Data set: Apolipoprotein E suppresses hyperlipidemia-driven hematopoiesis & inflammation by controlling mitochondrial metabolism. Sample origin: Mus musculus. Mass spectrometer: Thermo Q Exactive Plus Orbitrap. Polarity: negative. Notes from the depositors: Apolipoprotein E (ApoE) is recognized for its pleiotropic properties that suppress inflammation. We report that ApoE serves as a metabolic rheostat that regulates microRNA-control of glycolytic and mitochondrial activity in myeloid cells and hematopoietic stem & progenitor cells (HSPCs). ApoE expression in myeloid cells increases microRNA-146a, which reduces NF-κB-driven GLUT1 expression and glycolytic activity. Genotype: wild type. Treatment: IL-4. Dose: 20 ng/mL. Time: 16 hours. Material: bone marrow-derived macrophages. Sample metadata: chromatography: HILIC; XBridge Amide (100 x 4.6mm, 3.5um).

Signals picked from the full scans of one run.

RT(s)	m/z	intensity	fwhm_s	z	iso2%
955	281.4806	1.2e5	14	-	-
955	240.4853	1.0e5	14	-	-
957	519.9332	5.3e4	14	-	-
958	334.9957	1.0e5	12	-	-
960	141.0802	7.7e4	41	-	-
964	154.9293	5.1e4	155	-	-
965	126.9052	3.6e5	134	-	-
967	141.0116	1.7e5	71	-	-
967	154.9957	1.1e5	131	-	-
969	98.9669	6.4e5	86	-	-
969	598.1842	2.3e5	12	2	-
972	141.1915	1.5e5	19	-	-
972	442.0180	1.4e5	17	-	-
972	140.8417	1.1e5	22	-	-
972	366.8869	8.5e4	124	-	-
972	155.2031	7.9e4	19	-	-
972	89.1122	5.8e4	61	-	-
974	134.8949	6.8e5	17	-	-
974	521.9838	3.1e5	15	1	-
974	301.4837	1.1e5	14	-	-
974	272.8834	1.0e5	131	-	-
974	543.9654	7.0e4	14	-	-
976	271.4727	7.0e4	14	-	-
979	236.9531	1.6e5	126	-	-
981	116.9287	8.2e5	59	-	-
981	310.9025	2.3e5	93	-	-
981	122.0248	8.8e4	7	-	-
981	370.8696	7.1e4	68	-	-
983	292.8918	6.8e4	85	-	-
984	141.0125	1.5e5	22	-	-
986	141.0248	5.7e4	10	-	-
988	140.9546	7.0e4	61	-	-
988	76.9703	6.2e4	33	-	-
991	544.6806	1.8e5	12	2	-
991	574.6926	8.6e4	16	-	-
995	323.1466	2.0e5	19	-	-
995	122.0249	8.3e4	14	-	-
1002	346.8796	8.5e4	116	-	-
1002	119.0316	7.8e4	139	-	-
1002	336.8991	7.2e4	164	-	-
1002	311.9020	5.9e4	100	-	-
1003	125.9003	1.5e5	35	-	-
1003	122.0248	8.6e4	9	-	-
1005	133.0145	1.2e6	29	-	-
1005	140.8421	1.4e5	12	-	-
1005	76.9703	5.8e4	10	-	-
1009	141.0229	1.4e5	76	-	-
1009	679.2153	5.5e4	10	-	-
1010	154.8000	8.6e4	66	-	-
1010	118.8993	7.4e4	40	-	-
1012	141.0251	6.3e4	49	-	-
1015	329.9591	5.0e4	133	-	-
1017	364.8902	1.8e5	122	-	-
1021	125.9004	1.7e5	28	-	-
1021	141.0120	1.3e5	68	-	-
1021	198.9088	8.4e4	14	-	-
1022	134.8949	8.1e5	24	-	-
1022	293.0288	1.1e5	114	-	-
1026	154.9956	1.2e5	99	-	-
1028	278.0006	7.3e4	69	-	-
1028	140.9722	5.2e4	49	-	-
1033	303.0675	7.7e4	80	-	-
1033	314.0837	7.5e4	52	-	-
1033	329.0648	6.6e4	59	-	-
1033	280.0081	5.7e4	51	-	-
1033	357.0786	5.4e4	70	-	-
1035	327.0679	1.4e5	68	-	-
1036	300.0681	1.8e5	68	1	37
1036	243.0462	1.2e5	37	-	-
1036	278.0110	9.1e4	37	-	-
1036	267.0719	9.0e4	37	-	-
1036	625.7103	7.6e4	10	-	-
1036	297.1015	6.0e4	39	-	-
1036	176.9501	5.5e4	38	-	-
1038	266.0791	2.3e5	38	1	-
1042	190.9706	1.3e5	40	-	-
1042	283.0859	7.0e4	38	-	-
1045	133.0525	1.7e5	17	-	-
1045	141.0120	1.2e5	52	-	-
1045	289.0519	5.0e4	53	-	-
1047	215.0151	5.4e5	44	-	-
1047	221.0310	2.4e5	33	-	-
1047	271.0413	2.1e5	54	-	-
1047	198.9908	1.7e5	37	-	-
1047	273.0569	1.4e5	51	-	-
1047	134.9502	7.6e4	42	-	-
1047	76.9703	7.4e4	51	-	-
1047	273.0383	6.7e4	56	-	-
1047	351.1124	5.4e4	49	-	-
1050	96.9762	4.4e5	49	-	-
1050	141.0222	1.1e5	42	-	-
1050	275.0536	5.2e4	61	-	-
1056	343.0530	1.3e5	35	1	-
1056	192.9677	8.4e4	38	-	-
1057	122.0249	1.0e5	47	-	-
1057	309.1016	9.4e4	51	-	-
1057	321.0654	5.3e4	54	-	-
1063	154.9957	1.1e5	46	-	-
1063	328.0628	8.4e4	58	-	-
1063	76.9703	7.8e4	12	-	-
1063	60.0199	5.7e4	25	-	-
1063	154.9294	5.5e4	89	-	-
1064	400.1021	8.3e4	56	-	-
1066	122.0248	9.3e4	9	-	-
1068	133.0145	9.4e5	12	-	-
1070	134.8949	8.5e5	14	-	-
1070	141.0798	5.6e4	25	-	-
1075	89.0279	5.5e4	14	-	-
1077	133.0525	1.8e5	52	-	-
1077	125.9004	1.5e5	59	-	-
1078	158.9117	7.8e4	19	-	-
1078	60.0199	5.8e4	23	-	-
1087	141.1913	1.2e5	16	-	-
1087	155.2026	1.0e5	12	-	-
1087	89.1121	7.9e4	16	-	-
1091	133.0145	1.1e6	26	-	-
1091	116.9287	8.6e5	84	-	-
1091	141.0117	1.2e5	31	-	-
1091	154.9962	1.1e5	42	-	-
1091	140.8423	1.1e5	14	-	-
1091	154.8007	9.1e4	14	-	-
1091	118.8995	7.0e4	12	-	-
1091	140.9544	6.1e4	98	-	-
1092	130.9575	1.0e6	40	-	-
1099	89.0276	6.9e4	64	-	-
1103	76.9703	7.1e4	33	-	-
1111	94.9807	1.1e6	137	-	-
1111	125.9003	1.3e5	12	-	-
1113	116.9287	7.6e5	19	-	-
1113	61.0203	6.1e4	19	-	-
1120	130.9575	1.0e6	21	-	-
1122	133.0145	1.0e6	40	-	-
1122	76.9703	7.5e4	10	-	-
